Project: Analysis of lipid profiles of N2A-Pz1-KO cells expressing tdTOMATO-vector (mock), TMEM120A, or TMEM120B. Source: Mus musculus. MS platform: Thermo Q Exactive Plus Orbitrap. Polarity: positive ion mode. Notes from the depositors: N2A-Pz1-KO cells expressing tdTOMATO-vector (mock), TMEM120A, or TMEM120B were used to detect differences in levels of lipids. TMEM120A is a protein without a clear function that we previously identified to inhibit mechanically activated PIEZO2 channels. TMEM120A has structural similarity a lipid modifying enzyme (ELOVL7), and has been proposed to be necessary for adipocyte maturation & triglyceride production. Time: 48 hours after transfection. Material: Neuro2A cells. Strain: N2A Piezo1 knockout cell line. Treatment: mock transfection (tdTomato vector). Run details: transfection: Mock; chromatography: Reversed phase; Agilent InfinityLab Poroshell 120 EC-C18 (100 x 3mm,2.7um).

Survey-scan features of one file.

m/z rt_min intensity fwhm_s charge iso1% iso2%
555.889 6.14 1.8e5 140 - - -
425.156 6.52 2.9e5 15 1 28 3
420.201 6.53 2.0e5 13 - - -
403.174 6.54 1.6e5 16 - - -
378.211 6.58 7.7e4 12 - - -
460.268 6.61 5.7e5 12 - - -
430.202 6.61 1.6e5 12 - - -
425.135 6.61 2.9e5 12 - - -
418.221 6.61 2.8e5 12 1 29 -
448.213 6.61 1.2e5 13 1 28 -
458.233 6.61 8.0e4 12 1 34 -
446.253 6.62 1.4e5 12 - - -
369.169 6.62 1.2e5 11 1 23 -
790.378 6.62 8.9e4 8 - - -
350.966 6.62 8.8e4 62 - - -
446.237 6.62 8.6e4 31 - - -
445.232 6.63 1.6e5 13 - - -
435.158 6.63 8.7e4 11 1 22 -
354.939 6.65 2.2e5 63 - - -
461.272 6.65 1.7e5 12 - - -
385.164 6.65 1.3e5 14 - - -
426.138 6.65 7.0e4 9 - - -
500.280 6.66 1.5e5 13 - - -
302.159 6.68 3.1e5 11 - - -
332.994 6.69 2.2e5 58 1 12 -
324.141 6.69 1.0e5 12 - - -
319.186 6.70 6.7e5 12 1 18 -
389.264 6.70 2.0e5 11 - - -
403.280 6.70 1.1e5 11 1 20 -
499.285 6.74 7.6e4 17 - - -
466.175 6.74 2.0e5 13 1 24 -
360.956 6.74 1.0e5 71 - - -
449.148 6.75 8.0e4 11 1 27 -
317.016 6.75 7.1e4 48 - - -
348.966 6.79 3.0e5 57 - - -
370.912 6.80 2.0e5 58 - - -
348.310 6.86 1.1e5 12 1 19 -
498.282 6.87 2.5e5 16 - - -
316.284 6.94 7.2e4 15 1 15 -
311.185 6.96 1.7e5 12 1 16 -
456.235 6.99 8.8e4 17 1 28 -
318.300 6.99 3.7e5 11 1 21 -
370.295 7.00 1.1e5 11 - - -
317.284 7.03 2.8e5 11 1 14 65
362.287 7.03 1.5e5 11 1 18 -
356.279 7.03 1.1e5 11 1 27 -
361.291 7.03 8.7e4 10 1 17 33
420.201 7.06 1.9e5 11 1 28 -
359.206 7.12 7.4e4 65 1 20 -
328.011 7.13 7.4e4 51 - - -
331.002 7.14 2.1e5 57 1 10 11
430.125 7.14 7.0e4 41 - - -
350.986 7.16 7.5e4 61 - - -
330.008 7.16 7.4e4 56 - - -
414.112 7.18 1.2e5 45 - - -
329.005 7.19 6.9e5 56 - - -
416.109 7.20 1.1e5 44 1 17 34
403.230 7.32 2.0e5 50 - - -
594.160 7.32 1.3e5 10 1 36 -
338.107 7.33 3.4e5 57 1 8 -
331.300 7.33 8.2e4 39 1 18 -
416.242 7.35 3.2e5 46 - - -
434.244 7.35 7.9e4 10 - - -
516.331 7.36 4.3e5 12 1 34 6
332.296 7.37 3.2e5 39 1 19 -
334.275 7.37 9.4e4 12 1 19 -
460.268 7.38 4.9e5 12 1 28 5
437.193 7.38 3.0e5 12 1 27 -
488.300 7.38 1.9e5 12 1 34 -
306.263 7.38 9.6e4 64 - - -
417.246 7.39 9.2e4 38 - - -
307.247 7.43 2.3e5 60 1 18 -
305.302 7.45 3.1e5 11 1 12 -
324.274 7.45 1.9e5 45 - - -
358.222 7.47 8.2e4 48 - - -
329.229 7.50 7.9e4 48 - - -
312.220 7.55 1.1e5 12 1 18 -
343.295 7.65 4.4e5 13 1 20 -
354.284 7.65 2.3e5 46 - - -
365.277 7.65 1.6e5 11 - - -
488.313 7.67 3.4e5 11 1 26 5
474.297 7.67 3.0e5 12 - - -
432.250 7.67 1.7e5 11 1 25 -
409.174 7.68 3.8e5 11 1 22 -
404.219 7.68 2.5e5 11 1 23 -
431.219 7.70 1.7e5 22 1 31 -
475.301 7.70 8.1e4 11 - - -
485.257 7.72 8.1e4 17 1 22 -
409.237 7.73 3.4e5 24 1 32 -
382.316 7.75 3.3e5 44 - - -
484.253 7.75 3.0e5 18 - - -
332.279 7.75 8.5e4 32 - - -
554.332 7.75 8.2e4 16 1 35 -
568.347 7.75 7.2e4 17 1 44 -
320.242 7.76 1.1e5 35 - - -
322.258 7.76 2.6e5 37 - - -
440.276 7.76 1.0e5 11 1 25 -
361.200 7.77 7.5e4 18 - - -
383.319 7.78 7.4e4 36 - - -
469.402 7.79 2.3e5 13 - - -
302.305 7.81 3.7e5 12 1 21 -
455.387 7.82 3.5e5 12 - - -
616.176 7.82 2.5e5 12 - - -
327.213 7.82 1.2e5 32 - - -
310.201 7.82 2.3e5 27 - - -
441.371 7.82 1.5e5 13 - - -
311.126 7.83 1.8e5 16 - - -
305.232 7.83 1.3e5 34 - - -
470.302 7.83 7.9e4 10 1 29 -
617.179 7.85 1.0e5 11 - - -
456.390 7.86 9.1e4 13 - - -
330.263 7.89 3.6e5 12 1 21 -
313.237 7.89 1.2e5 14 1 23 -
335.218 7.90 2.1e5 12 1 18 -
308.097 7.90 9.3e4 23 - - -
437.373 7.93 2.3e5 12 1 34 -
415.185 7.93 1.4e5 11 - - -
459.355 7.93 1.2e5 11 1 29 -
360.327 7.93 1.1e5 30 - - -
372.135 7.93 7.3e4 12 - - -
344.104 7.94 1.0e5 12 1 27 -
428.198 7.95 4.8e5 12 1 31 -
317.324 7.95 3.3e5 31 1 11 -
500.334 7.95 7.8e4 12 1 27 -
307.093 7.96 4.2e5 26 - - -
349.059 7.96 1.5e5 11 1 21 -
318.239 7.96 9.6e4 20 - - -
370.258 7.97 1.0e5 20 1 26 -
302.138 7.98 4.7e5 25 - - -
433.888 7.98 2.2e5 24 - - -
330.169 7.98 9.5e4 25 1 29 -
490.920 7.98 7.0e4 21 - - -
414.182 7.99 5.6e5 11 - - -
324.250 7.99 2.5e5 10 1 23 -
436.878 7.99 2.3e5 23 1 12 -
458.860 7.99 1.3e5 22 1 17 19
479.939 8.00 1.1e5 22 - - -
470.840 8.00 8.7e4 20 - - -
456.863 8.02 5.6e5 21 - - -
448.917 8.02 1.4e5 23 - - -
446.920 8.02 8.3e4 19 - - -
389.373 8.02 7.4e4 12 - - -
500.261 8.02 1.6e5 16 1 33 -
303.141 8.02 9.9e4 24 - - -
374.325 8.03 2.5e5 12 1 26 -
331.187 8.05 1.2e5 16 - - -
349.134 8.05 7.1e4 19 - - -
473.948 8.06 1.8e5 22 - - -
453.905 8.06 1.2e5 20 - - -
429.894 8.07 1.6e5 21 - - -
435.885 8.07 1.1e5 20 - - -
542.308 8.07 7.4e4 21 - - -
362.187 8.08 1.6e5 20 - - -
451.908 8.08 5.2e5 21 - - -
475.945 8.08 3.1e5 24 1 12 83
431.891 8.08 2.8e5 22 - - -
453.872 8.08 1.7e5 21 - - -
442.336 8.08 1.6e5 11 - - -
450.914 8.08 1.2e5 21 - - -
468.843 8.08 1.1e5 19 - - -
451.875 8.08 9.4e4 20 - - -
414.321 8.08 8.4e4 13 - - -
450.255 8.09 9.2e4 20 - - -
436.239 8.09 9.0e4 19 - - -
466.292 8.09 9.0e4 15 - - -
328.215 8.09 7.7e4 11 - - -
389.214 8.11 4.0e5 20 - - -
432.264 8.11 2.4e5 21 - - -
441.333 8.12 4.7e5 11 - - -
338.289 8.12 1.0e5 21 - - -
374.195 8.14 2.1e5 17 - - -
374.253 8.14 7.7e4 21 - - -
636.397 8.14 7.0e4 10 1 33 -
707.281 8.16 2.1e5 14 1 43 12
468.389 8.16 8.4e4 11 - - -
372.310 8.17 4.3e5 12 - - -
381.109 8.17 1.4e5 19 1 28 -
318.299 8.17 1.3e5 20 - - -
548.345 8.17 9.3e4 9 - - -
460.293 8.18 2.3e5 12 1 22 -
416.267 8.18 1.8e5 12 - - -
446.280 8.18 1.7e5 19 - - -
367.142 8.18 1.2e5 20 - - -
372.241 8.18 8.3e4 11 - - -
310.234 8.19 2.2e5 10 1 18 -
401.206 8.19 8.9e4 17 - - -
329.315 8.20 5.4e5 11 1 23 -
350.172 8.20 2.0e5 10 1 19 -
504.319 8.20 1.8e5 11 1 24 -
330.209 8.21 2.4e5 15 - - -
357.146 8.21 1.3e5 13 - - -
496.266 8.22 6.1e5 19 - - -
373.313 8.22 1.0e5 11 - - -
352.169 8.22 8.3e4 11 - - -
515.423 8.23 7.2e4 11 - - -
422.383 8.24 1.6e5 17 - - -
336.282 8.24 8.4e4 15 - - -
440.267 8.24 7.4e4 12 - - -
497.269 8.25 1.6e5 19 - - -
335.164 8.25 1.3e5 13 - - -
380.336 8.25 1.2e5 13 - - -
424.362 8.25 1.1e5 11 - - -
501.407 8.25 9.2e4 10 - - -
340.251 8.29 8.5e4 10 - - -
335.278 8.30 3.7e5 20 - - -
436.399 8.30 1.1e5 15 1 27 -
528.410 8.30 8.3e4 9 - - -
364.341 8.31 8.8e4 11 - - -
317.208 8.31 7.3e4 11 - - -
378.357 8.32 5.6e5 14 1 29 -
301.177 8.32 3.5e5 16 1 20 -
392.372 8.32 2.4e5 17 - - -
708.487 8.32 9.0e4 9 - - -
353.308 8.34 2.2e5 18 - - -
400.341 8.34 1.4e5 15 - - -
664.461 8.34 1.1e5 15 - - -
361.272 8.34 4.3e5 9 1 26 -
336.310 8.34 2.1e5 18 - - -
484.383 8.34 1.2e5 12 - - -
639.332 8.34 1.2e5 17 - - -
341.093 8.34 9.3e4 15 - - -
483.271 8.35 9.0e4 13 - - -
357.260 8.36 1.7e5 20 - - -
725.349 8.37 4.3e5 10 - - -
313.234 8.38 6.4e5 17 1 22 -
393.376 8.38 7.7e4 18 - - -
502.347 8.38 7.1e4 8 2 61 -
544.358 8.39 1.3e5 11 - - -
416.336 8.40 2.1e5 12 - - -
620.435 8.40 1.4e5 10 - - -
674.452 8.40 8.1e4 15 - - -
358.367 8.40 2.1e5 10 - - -
726.352 8.40 1.8e5 12 1 24 -
315.195 8.40 1.7e5 14 - - -
898.608 8.40 1.2e5 11 1 84 -
592.263 8.40 9.1e4 15 - - -
475.283 8.40 8.4e4 10 - - -
401.175 8.40 7.8e4 16 - - -
526.276 8.41 2.2e5 12 1 33 -
363.213 8.41 2.1e5 11 - - -
440.357 8.41 2.1e5 12 - - -
354.276 8.41 1.8e5 17 - - -
597.302 8.41 1.3e5 11 - - -
337.273 8.41 9.0e4 10 - - -
388.341 8.41 8.6e4 21 - - -
328.247 8.41 8.1e4 8 - - -
302.268 8.42 6.1e5 21 1 25 -
368.291 8.42 2.3e5 15 - - -
643.284 8.42 2.3e5 14 1 37 -
472.339 8.42 2.1e5 14 - - -
381.255 8.42 2.0e5 13 - - -
465.350 8.42 9.7e4 10 - - -
474.280 8.43 3.3e5 11 - - -
327.381 8.43 2.0e5 10 - - -
673.448 8.43 1.5e5 9 - - -
444.307 8.43 1.4e5 13 - - -
458.321 8.43 8.1e4 13 - - -
638.328 8.44 4.3e5 16 - - -
465.206 8.44 3.6e5 15 1 25 -
398.325 8.44 1.9e5 14 1 39 -
342.230 8.44 1.2e5 7 - - -
558.374 8.44 1.0e5 6 - - -
314.341 8.45 4.5e5 11 1 20 -
421.231 8.45 3.2e5 11 - - -
300.289 8.45 2.3e5 11 - - -
405.185 8.45 1.9e5 15 - - -
576.409 8.45 1.5e5 12 - - -
471.271 8.45 1.4e5 11 - - -
374.305 8.45 1.4e5 16 - - -
358.201 8.45 1.4e5 4 - - -
301.292 8.45 1.1e5 7 - - -
630.191 8.45 9.3e4 8 - - -
694.439 8.45 9.0e4 5 - - -
665.265 8.45 9.0e4 6 - - -
392.263 8.46 6.8e5 17 1 27 -
603.291 8.46 5.6e5 11 1 39 -
396.331 8.46 2.8e5 12 - - -
419.274 8.46 2.6e5 15 - - -
854.581 8.46 1.4e5 12 - - -
547.285 8.46 1.3e5 13 - - -
475.161 8.46 1.1e5 7 - - -
460.326 8.46 1.1e5 15 - - -
523.285 8.46 1.1e5 18 - - -
355.224 8.46 9.1e4 6 - - -
417.339 8.46 7.5e4 13 - - -
738.462 8.46 6.9e5 10 1 42 -
571.285 8.46 2.7e5 16 - - -
629.422 8.46 2.4e5 12 1 51 -
781.445 8.46 1.3e5 7 1 38 -
650.413 8.46 1.1e5 10 - - -
414.263 8.46 8.8e4 11 - - -
759.390 8.46 8.0e4 11 - - -
497.143 8.46 7.7e4 15 - - -
614.329 8.46 7.7e4 4 - - -
361.441 8.46 7.3e4 12 - - -
551.280 8.46 7.0e4 27 - - -
374.343 8.47 9.6e4 13 - - -
549.415 8.47 7.8e4 11 - - -
360.289 8.48 1.6e5 17 - - -
451.334 8.48 1.5e5 13 - - -
321.241 8.48 7.6e4 4 - - -
331.339 8.49 2.7e5 11 - - -
400.247 8.49 1.2e5 11 - - -
334.331 8.49 8.4e4 12 - - -
570.281 8.50 7.1e5 17 - - -
745.423 8.50 5.9e5 11 1 24 -
420.294 8.50 5.4e5 17 1 25 -
546.281 8.50 4.2e5 16 - - -
371.326 8.50 3.2e5 12 1 24 -
367.266 8.50 2.6e5 19 - - -
381.282 8.50 1.6e5 15 - - -
579.292 8.50 1.2e5 15 1 34 -
386.256 8.50 1.0e5 9 - - -
606.387 8.50 1.0e5 10 - - -
438.378 8.50 9.5e4 11 - - -
740.468 8.50 9.2e4 11 - - -
855.584 8.50 8.8e4 6 - - -
322.273 8.50 7.8e4 4 - - -
572.289 8.50 7.7e4 10 - - -
397.334 8.50 7.6e4 12 - - -
333.299 8.50 7.3e4 6 - - -
522.282 8.51 4.0e5 15 - - -
661.354 8.51 2.8e5 12 1 39 -
427.264 8.51 1.2e5 6 - - -
562.361 8.51 1.1e5 12 - - -
361.004 8.51 7.0e4 11 - - -
810.555 8.52 2.5e5 10 - - -
314.146 8.52 1.5e5 12 - - -
350.326 8.52 1.3e5 13 - - -
532.383 8.53 1.7e5 10 1 40 -
450.260 8.53 1.5e5 15 1 36 -
335.124 8.53 1.4e5 11 - - -
306.299 8.53 1.4e5 7 - - -
482.404 8.53 1.2e5 7 - - -
394.352 8.53 9.1e4 8 - - -
302.144 8.53 2.1e5 12 - - -
518.335 8.53 2.0e5 10 - - -
305.159 8.53 1.6e5 11 - - -
371.162 8.54 1.9e5 11 1 21 -
332.315 8.54 1.7e5 13 - - -
811.559 8.54 1.2e5 10 - - -
345.228 8.54 8.7e4 9 - - -
393.308 8.54 8.4e4 11 - - -
325.219 8.54 8.2e4 9 - - -
526.430 8.54 8.1e4 13 - - -
380.278 8.55 6.0e5 18 - - -
430.282 8.55 2.1e5 10 - - -
488.357 8.55 1.7e5 13 - - -
492.307 8.55 1.1e5 20 1 45 -
474.308 8.56 3.2e5 9 - - -
550.276 8.56 2.1e5 27 - - -
352.247 8.56 1.6e5 13 - - -
389.111 8.57 1.3e5 13 - - -
476.357 8.57 8.7e4 16 - - -
324.216 8.58 3.0e5 21 - - -
349.180 8.58 1.8e5 12 - - -
576.292 8.58 8.6e4 21 - - -
470.314 8.59 2.7e5 11 1 22 -
344.225 8.59 4.1e5 14 - - -
766.529 8.59 2.8e5 12 1 45 -
491.293 8.59 1.9e5 13 1 19 -
723.507 8.59 1.7e5 13 - - -
359.255 8.59 8.1e4 15 - - -
515.423 8.62 1.1e5 14 - - -
722.503 8.63 4.4e5 11 - - -
305.247 8.63 1.9e5 22 - - -
310.234 8.63 8.0e4 12 - - -
394.316 8.63 8.0e4 13 - - -
578.436 8.63 7.6e4 6 - - -
485.355 8.63 7.4e4 9 - - -
322.273 8.65 1.9e5 18 - - -
556.441 8.65 1.5e5 15 - - -
577.383 8.65 9.4e4 11 - - -
342.300 8.65 9.1e4 11 - - -
556.296 8.65 7.9e4 6 - - -
302.305 8.65 7.4e4 11 - - -
426.260 8.65 4.5e5 20 - - -
864.623 8.66 8.7e4 10 - - -
573.302 8.67 3.9e5 14 1 26 -
555.292 8.67 2.5e5 10 - - -
441.328 8.67 7.2e4 8 - - -
319.223 8.68 5.8e5 18 1 22 -
678.477 8.68 5.4e5 12 1 42 11
306.242 8.68 1.9e5 11 - - -
336.274 8.68 1.3e5 16 - - -
571.342 8.68 1.2e5 18 - - -
542.323 8.69 2.4e5 11 - - -
572.297 8.71 5.4e5 18 - - -
361.183 8.71 1.2e5 24 - - -
419.315 8.71 1.1e5 16 1 21 -
623.318 8.72 4.1e5 16 1 34 9
570.339 8.72 3.7e5 25 - - -
322.294 8.72 2.4e5 17 1 20 -
512.415 8.72 2.2e5 14 1 37 -
820.597 8.72 1.4e5 9 1 55 -
640.344 8.72 1.3e5 16 1 43 -
311.257 8.72 3.3e5 15 1 24 -
442.352 8.72 2.1e5 15 - - -
518.323 8.72 1.8e5 19 - - -
305.268 8.72 1.4e5 18 1 19 -
